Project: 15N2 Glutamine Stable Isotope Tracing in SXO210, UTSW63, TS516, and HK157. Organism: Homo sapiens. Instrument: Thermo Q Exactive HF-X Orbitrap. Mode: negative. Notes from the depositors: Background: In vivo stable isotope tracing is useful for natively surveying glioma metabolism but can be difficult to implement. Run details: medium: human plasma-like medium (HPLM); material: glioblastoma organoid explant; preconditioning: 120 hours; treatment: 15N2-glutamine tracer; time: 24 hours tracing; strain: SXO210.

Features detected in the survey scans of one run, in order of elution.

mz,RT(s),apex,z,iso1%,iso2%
221.012,536,2.6e5,-,-,-
141.019,536,2.6e5,-,-,-
164.995,536,2.0e5,-,-,-
96.009,536,1.7e5,-,-,-
205.053,536,1.6e5,-,-,-
165.099,536,1.5e5,-,-,-
438.985,536,1.4e5,-,-,-
164.998,536,1.3e5,-,-,-
165.031,537,7.5e5,-,-,-
154.062,537,6.6e5,-,-,-
125.024,537,5.9e5,-,-,-
229.012,537,4.9e5,-,-,-
261.059,537,4.4e5,-,-,-
99.009,537,3.3e5,-,-,-
166.062,537,3.1e5,-,-,-
113.025,537,2.4e5,-,-,-
265.083,537,2.1e5,-,-,-
295.967,537,1.5e5,-,-,-
129.092,537,1.2e5,-,-,-
227.202,537,1.2e5,-,-,-
326.961,537,1.1e5,-,-,-
189.041,537,1.1e5,-,-,-
177.041,537,9.8e4,-,-,-
179.102,538,2.8e5,-,-,-
248.984,538,1.8e5,-,-,-
72.993,538,1.6e5,-,-,-
127.897,538,1.2e5,-,-,-
111.009,538,1.1e5,-,-,-
239.084,538,1.1e5,-,-,-
100.004,538,1.1e5,-,-,-
223.020,538,9.4e4,-,-,-
337.899,538,7.3e4,-,-,-
97.030,538,7.3e4,-,-,-
116.973,538,6.9e4,-,-,-
558.065,539,2.9e5,-,-,-
342.000,539,2.2e5,-,-,-
262.955,539,1.4e5,-,-,-
297.153,539,9.8e4,-,-,-
108.022,539,9.0e4,-,-,-
300.049,540,9.3e5,1,9,-
